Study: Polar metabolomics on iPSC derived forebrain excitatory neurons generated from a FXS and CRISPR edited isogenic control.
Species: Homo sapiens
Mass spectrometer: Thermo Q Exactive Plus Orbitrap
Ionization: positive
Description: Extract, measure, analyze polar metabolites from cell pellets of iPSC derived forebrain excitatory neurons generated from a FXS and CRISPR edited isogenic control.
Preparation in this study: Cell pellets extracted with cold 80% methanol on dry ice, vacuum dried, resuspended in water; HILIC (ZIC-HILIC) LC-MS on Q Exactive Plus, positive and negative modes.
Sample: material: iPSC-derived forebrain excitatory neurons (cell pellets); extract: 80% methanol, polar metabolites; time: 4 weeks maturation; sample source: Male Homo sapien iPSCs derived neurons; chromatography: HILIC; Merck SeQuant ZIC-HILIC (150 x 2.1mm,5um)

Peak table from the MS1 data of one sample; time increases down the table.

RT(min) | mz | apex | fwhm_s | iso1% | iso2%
4.68 | 195.113 | 5.1e4 | 52 | - | -
4.68 | 116.034 | 4.3e4 | 13 | - | -
4.71 | 109.076 | 2.3e5 | 147 | - | -
4.71 | 137.071 | 1.0e5 | 109 | - | -
4.71 | 111.067 | 8.8e4 | 22 | - | -
4.71 | 393.297 | 6.8e4 | 29 | - | -
4.71 | 252.159 | 4.6e4 | 13 | - | -
4.71 | 196.108 | 4.5e4 | 45 | - | -
4.71 | 178.131 | 4.2e4 | 12 | - | -
4.71 | 136.112 | 3.7e4 | 20 | - | -
4.73 | 218.103 | 5.9e4 | 74 | - | -
4.73 | 158.986 | 4.1e4 | 19 | - | -
4.76 | 70.066 | 1.7e5 | 19 | - | -
4.76 | 215.139 | 7.4e4 | 36 | - | -
4.76 | 416.373 | 6.1e4 | 111 | - | -
4.76 | 113.082 | 6.1e4 | 49 | - | -
4.78 | 136.087 | 3.8e5 | 144 | - | -
4.78 | 140.082 | 3.2e5 | 191 | - | -
4.78 | 115.087 | 3.2e5 | 46 | - | -
4.78 | 99.056 | 2.9e5 | 191 | - | -
4.78 | 143.154 | 2.8e5 | 30 | - | -
4.78 | 128.082 | 1.3e5 | 179 | - | -
4.78 | 258.170 | 1.3e5 | 16 | - | -
4.78 | 127.050 | 1.2e5 | 56 | - | -
4.78 | 138.055 | 1.1e5 | 175 | - | -
4.78 | 181.108 | 1.0e5 | 32 | - | -
4.78 | 168.113 | 9.0e4 | 81 | - | -
4.78 | 141.102 | 8.9e4 | 145 | - | -
4.78 | 141.077 | 8.2e4 | 36 | - | -
4.78 | 143.118 | 7.3e4 | 84 | - | -
4.78 | 72.045 | 7.0e4 | 117 | - | -
4.78 | 114.062 | 6.3e4 | 7 | - | -
4.78 | 207.124 | 5.3e4 | 10 | - | -
4.78 | 186.185 | 4.8e4 | 12 | - | -
4.78 | 234.149 | 4.5e4 | 20 | - | -
4.80 | 136.048 | 4.5e5 | 10 | - | -
4.80 | 130.123 | 4.0e5 | 204 | - | -
4.80 | 122.071 | 3.2e5 | 194 | - | -
4.80 | 101.071 | 2.5e5 | 140 | - | -
4.80 | 125.108 | 2.2e5 | 214 | - | -
4.80 | 149.082 | 1.9e5 | 142 | - | -
4.80 | 148.087 | 1.8e5 | 48 | - | -
4.80 | 470.143 | 1.8e5 | 14 | - | -
4.80 | 145.134 | 1.5e5 | 153 | - | -
4.80 | 141.066 | 1.3e5 | 91 | - | -
4.80 | 115.063 | 1.2e5 | 13 | - | -
4.80 | 164.082 | 1.2e5 | 107 | - | -
4.80 | 118.091 | 1.1e5 | 10 | - | -
4.80 | 116.107 | 1.1e5 | 107 | - | -
4.80 | 169.108 | 9.3e4 | 9 | - | -
4.80 | 222.112 | 8.1e4 | 14 | - | -
4.80 | 182.118 | 6.5e4 | 83 | - | -
4.80 | 187.098 | 5.7e4 | 121 | - | -
4.80 | 478.165 | 5.2e4 | 10 | - | -
4.83 | 275.075 | 2.6e5 | 17 | - | -
4.83 | 125.082 | 1.9e5 | 185 | - | -
4.83 | 267.077 | 1.4e5 | 22 | - | -
4.83 | 175.098 | 1.2e5 | 113 | - | -
4.83 | 155.082 | 1.0e5 | 49 | - | -
4.83 | 325.154 | 9.5e4 | 12 | - | -
4.83 | 137.071 | 7.9e4 | 10 | - | -
4.83 | 96.081 | 7.3e4 | 14 | - | -
4.83 | 250.043 | 6.8e4 | 10 | - | -
4.83 | 169.986 | 6.6e4 | 62 | - | -
4.83 | 132.066 | 5.9e4 | 29 | - | -
4.83 | 453.187 | 5.1e4 | 25 | - | -
4.83 | 168.150 | 4.9e4 | 23 | - | -
4.83 | 147.065 | 4.8e4 | 10 | - | -
4.85 | 152.022 | 8.3e4 | 14 | - | -
4.85 | 236.128 | 5.5e4 | 40 | - | -
4.85 | 335.158 | 4.7e4 | 19 | - | -
4.88 | 214.099 | 1.8e5 | 32 | - | -
4.88 | 148.097 | 1.4e5 | 82 | - | -
4.88 | 153.077 | 8.3e4 | 75 | - | -
4.88 | 291.049 | 8.2e4 | 12 | - | -
4.88 | 142.098 | 7.4e4 | 127 | - | -
4.88 | 75.056 | 7.2e4 | 17 | - | -
4.88 | 178.098 | 7.1e4 | 43 | - | -
4.88 | 205.108 | 6.8e4 | 59 | - | -
4.88 | 189.113 | 6.0e4 | 81 | - | -
4.88 | 788.615 | 5.7e4 | 10 | - | -
4.90 | 86.061 | 4.2e5 | 39 | - | -
4.90 | 345.087 | 1.5e5 | 16 | - | -
4.90 | 261.121 | 1.3e5 | 45 | - | -
4.90 | 169.133 | 9.6e4 | 19 | - | -
4.90 | 115.050 | 9.2e4 | 81 | - | -
4.90 | 196.097 | 8.8e4 | 22 | - | -
4.90 | 170.129 | 7.2e4 | 33 | - | -
4.90 | 245.149 | 6.2e4 | 84 | - | -
4.90 | 164.071 | 5.8e4 | 101 | - | -
4.92 | 212.103 | 3.2e5 | 6 | - | -
4.92 | 237.087 | 3.1e5 | 13 | - | -
4.92 | 121.087 | 1.6e5 | 6 | - | -
4.92 | 251.054 | 1.5e5 | 26 | - | -
4.92 | 126.092 | 1.4e5 | 61 | - | -
4.92 | 186.124 | 1.3e5 | 39 | - | -
4.92 | 266.102 | 1.0e5 | 7 | - | -
4.92 | 204.066 | 1.0e5 | 50 | - | -
4.92 | 259.069 | 1.0e5 | 11 | - | -
4.92 | 85.029 | 9.9e4 | 14 | - | -
4.92 | 146.060 | 8.3e4 | 9 | - | -
4.92 | 91.095 | 6.7e4 | 72 | - | -
4.92 | 187.108 | 5.7e4 | 72 | - | -
4.95 | 760.585 | 3.1e5 | 23 | - | -
4.95 | 166.075 | 2.5e5 | 17 | - | -
4.95 | 166.064 | 1.6e5 | 16 | - | -
4.95 | 211.053 | 1.4e5 | 20 | - | -
4.95 | 732.553 | 1.2e5 | 17 | - | -
4.95 | 762.596 | 7.1e4 | 24 | - | -
4.95 | 328.030 | 6.5e4 | 11 | - | -
4.95 | 142.948 | 6.2e4 | 49 | - | -
4.97 | 102.047 | 3.1e5 | 14 | - | -
4.97 | 120.094 | 3.0e5 | 19 | - | -
4.97 | 148.076 | 2.1e5 | 16 | - | -
4.97 | 418.112 | 2.1e5 | 23 | - | -
4.97 | 140.969 | 1.4e5 | 10 | - | -
4.97 | 584.172 | 1.2e5 | 16 | - | -
4.97 | 133.076 | 7.0e4 | 40 | - | -
4.97 | 180.113 | 7.0e4 | 87 | - | -
4.97 | 221.186 | 5.5e4 | 65 | - | -
5.00 | 188.068 | 4.7e5 | 16 | - | -
5.00 | 207.113 | 4.6e5 | 14 | - | -
5.00 | 235.080 | 3.6e5 | 35 | - | -
5.00 | 734.569 | 3.2e5 | 24 | 54 | -
5.00 | 119.073 | 2.9e5 | 11 | - | -
5.00 | 397.111 | 2.5e5 | 23 | - | -
5.00 | 146.118 | 1.9e5 | 33 | - | -
5.00 | 117.103 | 1.8e5 | 23 | - | -
5.00 | 77.039 | 1.7e5 | 14 | - | -
5.00 | 409.067 | 1.7e5 | 10 | - | -
5.00 | 387.085 | 1.1e5 | 11 | - | -
5.00 | 423.183 | 1.1e5 | 24 | - | -
5.00 | 249.160 | 1.1e5 | 20 | - | -
5.00 | 204.102 | 9.5e4 | 26 | - | -
5.00 | 182.092 | 7.7e4 | 72 | - | -
5.00 | 391.094 | 7.4e4 | 22 | - | -
5.02 | 172.116 | 4.0e5 | 92 | - | -
5.02 | 222.116 | 3.3e5 | 20 | - | -
5.02 | 93.070 | 2.9e5 | 11 | - | -
5.02 | 132.053 | 2.3e5 | 11 | - | -
5.02 | 369.112 | 2.2e5 | 11 | - | -
5.02 | 280.121 | 1.5e5 | 14 | - | -
5.02 | 518.214 | 1.2e5 | 13 | - | -
5.02 | 172.076 | 9.9e4 | 14 | - | -
5.02 | 540.195 | 9.6e4 | 11 | - | -
5.02 | 176.093 | 8.8e4 | 23 | - | -
5.02 | 534.191 | 6.7e4 | 10 | - | -
5.02 | 132.081 | 6.5e4 | 9 | - | -
5.04 | 105.070 | 3.0e5 | 20 | - | -
5.04 | 268.133 | 2.9e5 | 14 | 29 | -
5.04 | 193.095 | 2.7e5 | 19 | - | -
5.04 | 166.098 | 2.3e5 | 20 | - | -
5.04 | 404.218 | 1.9e5 | 14 | - | -
5.04 | 129.102 | 1.9e5 | 111 | - | -
5.04 | 761.588 | 1.8e5 | 20 | - | -
5.04 | 212.084 | 1.6e5 | 26 | - | -
5.04 | 400.244 | 1.0e5 | 35 | - | -
5.04 | 123.067 | 9.8e4 | 74 | - | -
5.04 | 232.118 | 9.3e4 | 35 | - | -
5.04 | 161.107 | 9.3e4 | 16 | - | -
5.04 | 461.139 | 6.2e4 | 14 | - | -
5.07 | 120.075 | 3.9e5 | 19 | - | -
5.07 | 184.073 | 3.3e5 | 22 | - | -
5.07 | 294.155 | 2.3e5 | 22 | - | -
5.07 | 192.102 | 1.8e5 | 20 | - | -
5.07 | 325.191 | 1.6e5 | 12 | - | -
5.07 | 216.066 | 1.3e5 | 42 | - | -
5.07 | 548.296 | 1.2e5 | 22 | - | -
5.07 | 333.148 | 1.2e5 | 17 | - | -
5.07 | 188.093 | 9.2e4 | 29 | - | -
5.07 | 135.067 | 8.5e4 | 7 | - | -
5.07 | 170.065 | 7.3e4 | 35 | - | -
5.09 | 182.085 | 3.2e5 | 17 | - | -
5.09 | 236.073 | 2.4e5 | 30 | - | -
5.09 | 241.154 | 2.3e5 | 58 | - | -
5.09 | 220.040 | 2.2e5 | 94 | - | -
5.09 | 421.138 | 2.2e5 | 26 | - | -
5.09 | 178.086 | 1.6e5 | 22 | - | -
5.09 | 154.053 | 1.5e5 | 17 | - | -
5.09 | 252.049 | 1.4e5 | 33 | - | -
5.09 | 166.110 | 1.3e5 | 14 | - | -
5.09 | 212.105 | 9.5e4 | 27 | - | -
5.09 | 520.509 | 8.7e4 | 30 | - | -
5.09 | 156.102 | 8.2e4 | 19 | - | -
5.09 | 398.114 | 7.8e4 | 16 | - | -
5.09 | 153.066 | 7.2e4 | 29 | - | -
5.09 | 227.103 | 7.1e4 | 27 | - | -
5.09 | 119.049 | 6.7e4 | 17 | - | -
5.09 | 105.074 | 6.4e4 | 25 | - | -
5.09 | 229.155 | 6.4e4 | 10 | - | -
5.09 | 275.103 | 4.9e4 | 7 | - | -
5.11 | 136.076 | 2.2e5 | 25 | - | -
5.11 | 276.144 | 9.3e4 | 22 | - | -
5.11 | 103.087 | 6.5e4 | 30 | - | -
5.11 | 164.071 | 5.5e4 | 30 | - | -
5.11 | 110.097 | 4.1e4 | 19 | - | -
5.14 | 445.165 | 4.6e5 | 29 | 19 | -
5.14 | 112.112 | 6.6e4 | 25 | - | -
5.16 | 330.060 | 5.1e5 | 17 | 12 | -
5.16 | 139.098 | 3.6e5 | 16 | - | -
5.16 | 230.046 | 1.5e5 | 17 | - | -
5.16 | 118.082 | 1.1e5 | 7 | - | -
5.16 | 151.087 | 7.6e4 | 32 | - | -
5.16 | 213.160 | 7.5e4 | 35 | - | -
5.16 | 104.104 | 6.6e4 | 23 | - | -
5.16 | 100.051 | 6.2e4 | 35 | - | -
5.16 | 196.097 | 6.1e4 | 16 | - | -
5.16 | 388.342 | 5.0e4 | 25 | - | -
5.16 | 150.055 | 4.6e4 | 23 | - | -
5.16 | 214.108 | 4.4e4 | 22 | - | -
5.16 | 109.101 | 4.4e4 | 23 | - | -
5.19 | 145.097 | 1.2e5 | 114 | - | -
5.19 | 186.076 | 6.7e4 | 12 | - | -
5.19 | 353.207 | 5.8e4 | 20 | - | -
5.19 | 113.091 | 5.6e4 | 33 | - | -
5.19 | 180.113 | 5.1e4 | 25 | - | -
5.19 | 416.373 | 5.1e4 | 23 | - | -
5.19 | 82.066 | 4.6e4 | 16 | - | -
5.19 | 183.088 | 4.5e4 | 16 | - | -
5.19 | 157.170 | 4.0e4 | 19 | - | -
5.19 | 149.096 | 4.0e4 | 9 | - | -
5.19 | 164.107 | 3.5e4 | 17 | - | -
5.21 | 122.097 | 1.6e5 | 186 | - | -
5.21 | 114.055 | 1.0e5 | 74 | - | -
5.21 | 253.121 | 9.9e4 | 14 | - | -
5.21 | 117.066 | 9.2e4 | 198 | - | -
5.21 | 250.043 | 8.8e4 | 17 | - | -
5.21 | 284.197 | 7.1e4 | 27 | - | -
5.21 | 203.121 | 6.8e4 | 26 | - | -
5.21 | 141.077 | 6.0e4 | 27 | - | -
5.21 | 102.067 | 5.6e4 | 30 | - | -
5.21 | 96.064 | 5.2e4 | 13 | - | -
5.21 | 269.211 | 5.0e4 | 19 | - | -
5.21 | 172.170 | 4.5e4 | 20 | - | -
5.21 | 210.197 | 4.3e4 | 13 | - | -
5.21 | 184.108 | 4.2e4 | 22 | - | -
5.21 | 178.036 | 3.5e4 | 10 | - | -
5.23 | 120.102 | 4.0e5 | 24 | - | -
5.23 | 461.168 | 1.4e5 | 14 | - | -
5.23 | 118.082 | 1.1e5 | 29 | - | -
5.23 | 88.113 | 1.0e5 | 53 | - | -
5.23 | 289.162 | 9.0e4 | 14 | - | -
5.23 | 212.033 | 6.6e4 | 12 | - | -
5.23 | 162.076 | 4.7e4 | 12 | - | -
5.23 | 83.086 | 4.1e4 | 20 | - | -
5.26 | 159.028 | 4.7e5 | 19 | - | -
5.26 | 405.199 | 1.1e5 | 23 | - | -
5.26 | 144.927 | 7.0e4 | 20 | - | -
5.26 | 113.048 | 4.7e4 | 12 | - | -
5.28 | 128.954 | 3.8e5 | 16 | - | -
5.28 | 149.082 | 1.6e5 | 40 | - | -
5.28 | 266.054 | 1.4e5 | 15 | - | -
5.28 | 89.108 | 9.5e4 | 56 | - | -
5.28 | 245.136 | 6.4e4 | 23 | - | -
5.28 | 108.081 | 5.7e4 | 29 | - | -
5.28 | 135.081 | 4.1e4 | 20 | - | -
5.28 | 197.129 | 3.9e4 | 12 | - | -
5.31 | 177.077 | 6.8e4 | 20 | - | -
5.31 | 175.002 | 6.6e4 | 15 | - | -
5.31 | 153.077 | 6.5e4 | 22 | - | -
5.31 | 84.056 | 5.8e4 | 27 | - | -
5.31 | 200.176 | 5.4e4 | 12 | - | -
5.31 | 167.118 | 5.2e4 | 20 | - | -
5.33 | 120.102 | 4.7e5 | 25 | - | -
5.33 | 455.188 | 1.2e5 | 13 | - | -
5.33 | 216.123 | 6.7e4 | 26 | - | -
5.33 | 164.930 | 5.9e4 | 16 | - | -
5.33 | 100.040 | 5.7e4 | 38 | - | -
5.33 | 176.093 | 5.4e4 | 25 | - | -
5.33 | 157.989 | 5.2e4 | 19 | - | -
5.33 | 169.986 | 4.7e4 | 20 | - | -
5.33 | 185.129 | 4.4e4 | 19 | - | -
5.33 | 101.060 | 4.3e4 | 13 | - | -
5.33 | 156.138 | 4.1e4 | 22 | - | -
5.33 | 124.041 | 3.1e4 | 7 | - | -
5.33 | 203.223 | 3.0e4 | 10 | - | -
5.36 | 217.097 | 3.0e5 | 17 | - | -
5.36 | 156.991 | 1.4e5 | 26 | - | -
5.36 | 141.051 | 5.1e4 | 22 | - | -
5.36 | 111.067 | 4.2e4 | 17 | - | -
5.36 | 132.089 | 4.1e4 | 7 | - | -
5.38 | 102.092 | 4.3e5 | 45 | - | -
5.38 | 228.098 | 3.0e5 | 22 | - | -
5.38 | 262.165 | 1.5e5 | 19 | - | -
5.38 | 175.080 | 5.8e4 | 12 | - | -
5.38 | 116.082 | 4.4e4 | 7 | - | -
5.38 | 183.113 | 4.0e4 | 15 | - | -
5.40 | 319.055 | 1.2e5 | 10 | - | -
5.40 | 84.045 | 7.9e4 | 25 | - | -
5.40 | 75.056 | 6.0e4 | 27 | - | -
5.40 | 335.158 | 4.7e4 | 7 | - | -
5.40 | 160.076 | 4.0e4 | 16 | - | -
5.40 | 252.159 | 3.7e4 | 10 | - | -
5.40 | 272.186 | 2.8e4 | 10 | - | -
5.43 | 107.967 | 1.8e5 | 10 | - | -
5.43 | 217.118 | 5.9e4 | 20 | - | -
5.45 | 176.066 | 1.2e5 | 12 | - | -
5.45 | 132.106 | 1.0e5 | 13 | - | -
5.45 | 164.067 | 9.7e4 | 30 | - | -
5.45 | 244.118 | 6.4e4 | 20 | - | -
5.45 | 404.032 | 6.4e4 | 6 | - | -
5.45 | 142.123 | 4.7e4 | 17 | - | -
5.45 | 222.149 | 4.6e4 | 20 | - | -
5.45 | 215.158 | 3.7e4 | 6 | - | -
5.45 | 144.138 | 3.5e4 | 9 | - | -
5.45 | 186.076 | 3.4e4 | 6 | - | -
5.48 | 130.050 | 3.4e5 | 17 | - | -
5.48 | 168.138 | 3.4e5 | 208 | - | -
5.48 | 169.076 | 2.4e5 | 17 | - | -
5.48 | 132.097 | 1.3e5 | 12 | - | -
5.48 | 210.113 | 9.7e4 | 110 | - | -
5.48 | 146.060 | 9.2e4 | 19 | - | -
5.48 | 209.092 | 9.0e4 | 12 | - | -
5.48 | 150.066 | 7.7e4 | 30 | - | -
5.48 | 428.275 | 7.7e4 | 23 | - | -
5.48 | 123.092 | 6.5e4 | 25 | - | -
5.48 | 96.056 | 6.0e4 | 25 | - | -
5.48 | 134.109 | 4.7e4 | 6 | - | -
5.48 | 137.107 | 4.0e4 | 10 | - | -
5.50 | 118.091 | 1.3e5 | 27 | - | -
5.50 | 213.123 | 1.2e5 | 46 | - | -
5.50 | 368.047 | 1.2e5 | 6 | - | -
5.50 | 86.100 | 8.1e4 | 9 | - | -
5.50 | 494.157 | 7.9e4 | 7 | - | -
5.50 | 169.134 | 7.0e4 | 33 | - | -
5.50 | 283.165 | 5.2e4 | 23 | - | -
5.50 | 203.183 | 3.9e4 | 14 | - | -
5.52 | 111.056 | 3.7e5 | 173 | - | -
5.52 | 221.092 | 1.7e5 | 12 | - | -
5.52 | 194.048 | 9.7e4 | 9 | - | -
5.52 | 106.053 | 6.7e4 | 32 | - | -
5.52 | 169.108 | 6.3e4 | 26 | - | -
5.52 | 170.129 | 5.7e4 | 26 | - | -
5.55 | 472.176 | 3.7e5 | 9 | - | -
5.55 | 208.133 | 1.1e5 | 33 | - | -
5.55 | 240.142 | 9.8e4 | 27 | - | -
5.55 | 370.233 | 8.9e4 | 10 | - | -
5.57 | 342.169 | 2.6e5 | 14 | - | -
5.57 | 170.096 | 1.0e5 | 126 | - | -
5.57 | 170.093 | 9.4e4 | 29 | - | -
5.57 | 160.097 | 8.2e4 | 13 | - | -
5.57 | 203.081 | 6.5e4 | 16 | - | -
5.60 | 168.077 | 3.9e5 | 16 | - | -
5.60 | 710.274 | 3.4e5 | 7 | - | -
5.60 | 134.071 | 2.9e5 | 26 | - | -
5.60 | 154.097 | 2.2e5 | 23 | - | -
5.60 | 162.076 | 1.0e5 | 10 | - | -
5.60 | 267.134 | 8.7e4 | 14 | - | -
5.62 | 179.064 | 2.1e5 | 37 | - | -
5.64 | 220.069 | 4.7e5 | 14 | - | -
5.64 | 138.066 | 3.0e5 | 39 | - | -
5.64 | 129.139 | 1.6e5 | 36 | - | -
5.64 | 157.134 | 1.5e5 | 28 | - | -
5.64 | 82.053 | 1.4e5 | 9 | - | -
5.64 | 74.060 | 1.0e5 | 16 | - | -
5.67 | 111.069 | 2.4e5 | 13 | - | -
5.67 | 101.108 | 1.6e5 | 43 | - | -
5.67 | 81.920 | 1.1e5 | 18 | - | -
5.69 | 213.094 | 1.7e5 | 10 | - | -
5.69 | 200.184 | 1.2e5 | 263 | - | -
5.69 | 153.089 | 9.8e4 | 10 | - | -
5.72 | 174.149 | 3.8e5 | 14 | - | -
5.72 | 239.062 | 3.6e5 | 14 | - | -
5.72 | 198.116 | 3.5e5 | 4 | - | -
5.72 | 243.106 | 2.3e5 | 17 | - | -
5.72 | 198.056 | 1.9e5 | 10 | - | -
5.72 | 771.222 | 1.8e5 | 20 | - | -
5.72 | 198.067 | 1.6e5 | 16 | - | -
5.72 | 145.050 | 1.4e5 | 10 | - | -
5.74 | 239.223 | 4.3e5 | 16 | - | -
5.74 | 152.037 | 2.6e5 | 16 | - | -
5.74 | 242.098 | 1.7e5 | 10 | - | -
5.74 | 954.403 | 1.4e5 | 11 | - | -
5.76 | 216.087 | 5.0e5 | 17 | - | -
5.76 | 477.169 | 2.6e5 | 14 | - | -
5.76 | 607.739 | 2.1e5 | 13 | - | -
5.76 | 312.195 | 1.8e5 | 11 | - | -
5.76 | 406.167 | 1.8e5 | 13 | - | -
5.76 | 200.087 | 1.7e5 | 17 | - | -
5.76 | 186.124 | 1.4e5 | 52 | - | -
5.76 | 142.086 | 1.3e5 | 26 | - | -
5.79 | 99.091 | 3.9e5 | 11 | - | -
5.79 | 535.120 | 3.2e5 | 24 | - | -
5.79 | 222.116 | 2.3e5 | 29 | - | -
5.79 | 85.029 | 2.2e5 | 16 | - | -
5.79 | 105.045 | 1.8e5 | 30 | - | -
5.79 | 115.076 | 1.4e5 | 16 | - | -
5.81 | 80.050 | 5.2e5 | 14 | - | -
5.81 | 299.043 | 4.8e5 | 9 | - | -
5.81 | 297.159 | 4.8e5 | 24 | - | -
5.81 | 409.211 | 2.4e5 | 26 | - | -
5.81 | 221.095 | 2.3e5 | 11 | - | -
5.81 | 127.123 | 1.1e5 | 20 | - | -
5.83 | 739.282 | 4.5e5 | 27 | - | -
5.83 | 239.066 | 4.3e5 | 21 | - | -
5.83 | 953.401 | 4.2e5 | 16 | - | -
5.83 | 501.182 | 3.9e5 | 30 | - | -
5.83 | 99.091 | 3.2e5 | 18 | - | -
5.83 | 235.075 | 1.9e5 | 26 | - | -
5.86 | 133.099 | 5.0e5 | 11 | - | -
